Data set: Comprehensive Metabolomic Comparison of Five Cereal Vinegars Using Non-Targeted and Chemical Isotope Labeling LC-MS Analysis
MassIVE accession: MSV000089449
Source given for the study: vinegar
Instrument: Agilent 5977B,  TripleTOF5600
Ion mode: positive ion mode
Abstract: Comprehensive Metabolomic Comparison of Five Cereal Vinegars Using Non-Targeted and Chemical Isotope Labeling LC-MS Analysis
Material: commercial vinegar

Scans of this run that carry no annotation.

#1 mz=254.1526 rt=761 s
peaks = [(198.090, 999), (170.096, 673), (154.063, 428), (156.083, 261), (254.153, 253), (155.069, 205), (208.133, 187), (180.082, 164), (208.098, 145), (128.067, 82), (183.063, 78), (168.089, 75), (152.059, 71), (151.027, 71), (116.055, 62), (176.075, 57), (141.059, 51), (139.118, 51), (236.125, 44), (127.056, 32), (66.033, 23), (57.072, 22)]

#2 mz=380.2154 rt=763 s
peaks = [(309.176, 999), (263.169, 499), (196.089, 334), (362.149, 282), (240.123, 159), (120.079, 144), (187.136, 140), (267.126, 130), (249.114, 108), (233.164, 104), (334.187, 94), (221.132, 85), (86.095, 79), (264.113, 74), (263.071, 74), (138.087, 67), (187.150, 62), (169.067, 59), (137.054, 53), (177.101, 46), (176.099, 45), (176.110, 45), (167.066, 44), (166.157, 44), (335.188, 42), (78.044, 40), (74.063, 39), (120.090, 37)]

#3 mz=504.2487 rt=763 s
peaks = [(280.144, 999), (279.133, 827), (167.078, 452), (226.121, 394), (70.067, 327), (486.176, 257), (86.095, 230), (372.154, 225), (345.162, 217), (84.050, 200), (412.180, 177), (231.080, 177), (116.067, 125), (116.078, 125), (345.206, 108), (266.145, 95), (259.080, 94), (183.153, 79), (168.079, 75), (137.084, 68), (407.190, 59), (296.172, 50), (244.108, 45), (213.129, 43), (141.077, 35), (132.077, 33), (120.083, 32), (71.068, 25)]

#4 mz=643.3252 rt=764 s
peaks = [(643.319, 999), (510.272, 752), (510.300, 752), (381.260, 589), (235.092, 575), (625.320, 442), (625.173, 260), (409.254, 253), (86.096, 232), (330.172, 227), (296.169, 215), (607.219, 205), (492.290, 185), (466.273, 180), (409.230, 168), (625.257, 156), (625.277, 156), (528.296, 144), (259.090, 134), (233.135, 127), (217.079, 123), (201.088, 118), (320.138, 112), (273.105, 103), (217.114, 92), (464.182, 90), (197.126, 88), (181.101, 84)]

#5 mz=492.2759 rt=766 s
peaks = [(492.275, 999), (395.230, 109), (282.145, 101), (349.221, 70), (395.215, 35), (456.188, 30), (263.147, 29), (236.137, 29), (169.054, 18), (251.131, 14), (464.270, 13), (464.304, 11), (446.182, 11), (70.067, 11), (154.084, 11), (190.087, 10), (188.106, 10), (281.156, 9), (395.197, 9), (120.077, 8), (181.082, 7), (266.110, 6), (264.116, 6), (218.104, 5), (213.081, 5)]

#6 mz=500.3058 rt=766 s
peaks = [(272.159, 999), (385.244, 667), (500.304, 571), (86.098, 448), (229.153, 278), (244.165, 151), (159.073, 146), (116.069, 115), (141.101, 95), (70.066, 92), (159.081, 83), (282.167, 83), (211.140, 80), (357.256, 78), (259.196, 71), (357.237, 63), (143.114, 53), (169.100, 50), (369.208, 48), (131.081, 47), (72.081, 47), (197.082, 46), (254.148, 44), (350.095, 41), (144.102, 40), (369.223, 37), (271.297, 36), (482.178, 36)]

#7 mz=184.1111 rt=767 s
peaks = [(169.087, 999), (184.110, 728), (168.080, 545), (167.072, 390), (141.068, 322), (115.053, 153), (154.061, 136), (166.067, 120), (139.052, 87), (156.080, 79), (128.062, 64), (127.052, 55), (140.063, 53), (142.071, 35), (126.041, 34), (143.074, 26), (153.053, 21)]

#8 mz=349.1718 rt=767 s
peaks = [(349.171, 999), (252.119, 603), (190.095, 46), (138.054, 44), (303.166, 44), (122.057, 37), (192.091, 35), (258.152, 27), (252.140, 27), (91.054, 24), (186.116, 23), (321.172, 15), (321.192, 15), (234.113, 13), (56.965, 13)]

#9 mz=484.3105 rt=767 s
peaks = [(211.141, 999), (282.177, 760), (183.148, 754), (70.067, 360), (367.266, 340), (282.192, 237), (395.240, 211), (387.209, 163), (86.098, 148), (395.268, 141), (203.148, 118), (274.176, 117), (185.133, 112), (227.118, 107), (367.193, 102), (296.168, 102), (283.118, 99), (395.285, 94), (367.287, 91), (157.128, 89), (292.169, 81), (466.137, 77), (422.255, 73), (157.139, 67), (320.214, 63), (253.198, 56), (466.178, 51), (144.106, 43)]

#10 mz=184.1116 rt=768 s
peaks = [(169.085, 999), (184.110, 774), (168.080, 582), (167.072, 414), (141.069, 303), (154.065, 133), (127.055, 123), (115.054, 121), (156.078, 99), (166.068, 84), (139.053, 69), (128.060, 63), (140.059, 50), (142.074, 43), (151.056, 30), (91.054, 30), (126.046, 23), (77.040, 22), (130.067, 21)]

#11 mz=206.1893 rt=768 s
peaks = [(176.142, 999), (160.111, 314), (206.188, 212), (177.149, 139), (174.131, 83), (161.114, 66), (190.160, 64), (133.088, 63), (148.110, 60), (161.127, 56), (134.095, 45), (148.074, 27), (132.082, 25), (130.069, 25), (117.053, 24), (91.055, 21)]

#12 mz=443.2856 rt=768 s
peaks = [(86.098, 999), (245.189, 254), (284.166, 230), (310.207, 213), (310.221, 200), (294.146, 165), (229.158, 156), (197.131, 140), (132.102, 135), (266.147, 133), (312.156, 111), (215.162, 108), (187.147, 106), (213.090, 102), (215.140, 97), (116.075, 87), (169.132, 86), (185.088, 80), (199.069, 78), (213.159, 75), (181.055, 70), (397.238, 66), (195.075, 62), (328.231, 60), (152.103, 59), (70.068, 59), (383.143, 58), (142.120, 57)]

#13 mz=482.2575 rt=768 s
peaks = [(144.102, 999), (482.253, 860), (241.124, 407), (70.067, 329), (464.128, 310), (364.244, 200), (223.107, 196), (294.132, 180), (464.273, 169), (195.077, 165), (240.098, 162), (405.145, 158), (224.091, 157), (212.099, 153), (86.095, 146), (464.169, 113), (464.227, 113), (464.252, 113), (194.078, 110), (187.084, 107), (296.117, 90), (129.061, 89), (273.120, 87), (465.232, 85), (240.092, 81), (72.084, 67), (122.059, 58), (351.125, 49)]

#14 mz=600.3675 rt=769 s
peaks = [(217.134, 999), (214.120, 990), (452.247, 795), (469.268, 785), (370.212, 720), (457.209, 550), (485.213, 541), (387.252, 529), (338.139, 364), (280.178, 352), (70.066, 351), (271.133, 308), (186.125, 303), (469.299, 279), (245.130, 256), (116.072, 252), (213.123, 239), (72.083, 238), (209.091, 237), (197.094, 230), (325.192, 211), (485.180, 206), (441.283, 196), (280.157, 196), (367.247, 179), (337.151, 172), (263.130, 171), (256.169, 168)]

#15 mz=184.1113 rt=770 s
peaks = [(169.087, 999), (184.110, 739), (168.080, 593), (167.073, 403), (141.069, 239), (156.079, 117), (154.063, 85), (115.054, 82), (139.057, 73), (166.066, 68), (127.055, 49), (143.074, 48), (128.062, 46), (116.060, 40), (155.081, 39), (84.960, 26), (77.036, 21), (142.076, 20)]

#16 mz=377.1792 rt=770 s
peaks = [(218.096, 999), (377.180, 646), (138.053, 324), (246.085, 295), (70.067, 231), (264.142, 174), (359.132, 167), (263.148, 163), (260.137, 162), (264.007, 123), (134.055, 117), (116.066, 108), (86.095, 105), (202.057, 89), (271.141, 83), (265.142, 82), (264.092, 82), (235.135, 77), (152.070, 70), (120.077, 69), (166.085, 65), (159.114, 63), (145.058, 61), (246.103, 59), (136.078, 59), (123.041, 56), (71.072, 53), (194.110, 53)]

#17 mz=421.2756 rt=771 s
peaks = [(421.278, 999), (262.191, 948), (337.215, 170), (278.206, 134), (163.121, 122), (308.191, 119), (183.164, 100), (343.141, 86), (390.157, 85), (182.155, 83), (375.158, 72), (185.082, 72), (128.072, 70), (96.045, 70), (278.179, 62), (198.083, 52), (191.119, 51), (260.141, 45), (403.116, 37), (403.207, 37), (211.091, 36), (205.090, 35), (344.158, 34), (70.067, 34), (278.193, 31), (151.122, 30), (216.127, 27), (116.066, 27)]

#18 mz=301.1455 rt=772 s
peaks = [(176.107, 999), (158.100, 633), (139.085, 530), (211.125, 418), (210.105, 313), (70.068, 286), (199.060, 203), (153.073, 178), (152.057, 177), (127.010, 162), (69.072, 119), (118.062, 117), (105.072, 111), (205.100, 103), (151.039, 88), (77.040, 63), (255.124, 57), (167.090, 46), (141.072, 43), (131.051, 41), (86.097, 33), (84.049, 33)]

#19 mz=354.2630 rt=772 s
peaks = [(318.240, 999), (354.261, 989), (336.253, 605), (162.091, 265), (190.125, 156), (177.114, 143), (190.115, 107), (176.106, 71), (195.134, 67), (318.162, 64), (189.106, 57), (149.079, 55), (164.105, 54), (308.181, 52), (300.238, 52), (207.111, 52), (70.067, 42), (148.076, 40), (262.140, 39), (240.110, 37), (238.089, 37), (234.140, 37), (147.064, 36), (196.066, 33), (290.203, 31), (163.094, 30), (161.092, 30), (253.110, 28)]

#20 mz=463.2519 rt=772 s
peaks = [(463.252, 999), (366.233, 280), (292.160, 250), (348.208, 213), (267.080, 209), (157.093, 172), (320.224, 164), (388.140, 162), (364.188, 157), (120.079, 134), (263.133, 133), (445.196, 116), (265.158, 104), (346.206, 102), (404.209, 92), (400.142, 91), (247.146, 86), (219.152, 81), (70.068, 77), (313.144, 73), (253.152, 73), (320.158, 65), (392.218, 63), (289.150, 62), (253.105, 58), (220.152, 54), (318.174, 49), (289.115, 47)]

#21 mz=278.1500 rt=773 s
peaks = [(70.067, 999), (163.081, 104), (164.088, 81), (218.088, 80), (107.048, 61), (67.054, 57), (191.084, 50), (165.057, 47), (260.089, 44), (130.070, 41), (112.040, 38), (184.963, 37), (91.052, 35), (149.028, 33), (261.127, 29), (112.075, 29), (112.093, 29), (97.029, 27), (77.041, 24), (72.085, 23)]

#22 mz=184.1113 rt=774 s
peaks = [(169.088, 999), (184.110, 729), (168.079, 699), (167.070, 581), (141.072, 428), (128.062, 289), (115.051, 201), (156.079, 197), (139.059, 133), (141.057, 125), (77.037, 106), (78.040, 93), (51.026, 48), (89.042, 43), (154.072, 37), (57.943, 34), (52.031, 33), (79.051, 27), (56.939, 23)]

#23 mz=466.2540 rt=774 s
peaks = [(144.102, 999), (295.170, 498), (307.160, 447), (335.167, 318), (136.072, 295), (148.083, 197), (136.080, 189), (406.181, 187), (448.172, 147), (448.230, 147), (340.145, 128), (250.104, 110), (208.152, 100), (213.130, 68), (194.085, 65), (69.073, 58), (145.106, 56), (194.075, 32), (98.097, 23), (76.041, 20)]

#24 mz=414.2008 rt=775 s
peaks = [(414.198, 999), (221.129, 909), (267.129, 238), (319.159, 202), (136.040, 173), (130.068, 97), (96.044, 68), (144.102, 63), (368.147, 58), (223.118, 49), (98.095, 46), (86.102, 44), (157.132, 41), (69.040, 41), (325.146, 40), (320.991, 40), (188.074, 38), (169.066, 36), (299.218, 29), (69.077, 27), (257.091, 27), (132.082, 25), (234.139, 25), (120.080, 24), (70.068, 23), (176.077, 22), (176.103, 22), (396.242, 22)]

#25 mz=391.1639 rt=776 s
peaks = [(149.022, 999), (304.139, 199), (272.102, 188), (345.169, 126), (304.123, 114), (244.109, 110), (257.078, 105), (289.111, 87), (157.062, 76), (121.032, 75), (358.061, 71), (227.081, 70), (347.171, 65), (209.076, 64), (217.100, 62), (306.148, 61), (181.089, 60), (131.050, 59), (274.072, 58), (272.123, 58), (246.096, 51), (144.076, 50), (373.198, 45), (181.081, 44), (345.214, 43), (167.034, 36), (363.186, 36), (312.125, 33)]

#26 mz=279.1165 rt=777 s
peaks = [(149.021, 999), (201.046, 136), (231.107, 106), (121.027, 91), (65.040, 65), (93.033, 60), (128.052, 46), (91.055, 45), (167.081, 35), (171.040, 24)]

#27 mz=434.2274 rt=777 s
peaks = [(263.137, 999), (144.099, 317), (70.067, 265), (269.149, 111), (229.158, 77), (86.097, 72), (275.139, 64), (166.083, 62), (120.079, 58), (167.072, 56), (98.063, 55), (416.177, 49), (132.078, 47), (128.073, 44), (416.237, 39), (307.213, 34), (241.157, 30), (416.200, 30), (178.081, 29), (388.179, 29), (196.094, 27), (91.054, 23), (136.073, 23)]

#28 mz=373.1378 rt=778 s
peaks = [(244.093, 999), (282.108, 594), (373.141, 480), (268.995, 470), (86.098, 296), (252.961, 282), (197.128, 267), (132.102, 228), (253.092, 175), (214.091, 173), (283.052, 164), (280.099, 141), (73.047, 141), (252.098, 134), (254.119, 121), (251.965, 121), (215.090, 112), (84.045, 109), (237.061, 104), (357.081, 96), (355.128, 96), (238.076, 91), (309.115, 89), (250.989, 87), (209.029, 86), (270.961, 77), (226.123, 76), (154.068, 73)]

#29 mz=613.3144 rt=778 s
peaks = [(369.136, 999), (240.097, 531), (482.208, 391), (352.108, 346), (482.233, 323), (419.205, 201), (195.075, 189), (454.243, 170), (212.108, 170), (86.098, 165), (341.153, 159), (213.114, 134), (129.065, 125), (241.081, 114), (343.146, 91), (568.294, 88), (310.104, 86), (308.171, 86), (266.995, 80), (258.096, 79), (70.066, 77), (245.124, 77), (167.076, 63), (595.298, 60), (214.088, 54), (197.120, 52), (394.158, 49), (358.065, 46)]

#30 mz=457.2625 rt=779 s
peaks = [(201.119, 999), (229.114, 683), (86.097, 532), (116.072, 396), (229.160, 388), (457.259, 196), (215.121, 183), (195.070, 165), (144.100, 142), (189.093, 135), (214.108, 134), (215.075, 125), (178.055, 123), (342.194, 97), (325.080, 95), (145.025, 87), (215.099, 87), (155.115, 82), (411.189, 80), (177.053, 79), (70.067, 77), (342.207, 73), (169.081, 68), (280.153, 66), (280.171, 66), (273.096, 65), (241.149, 61), (231.130, 60)]
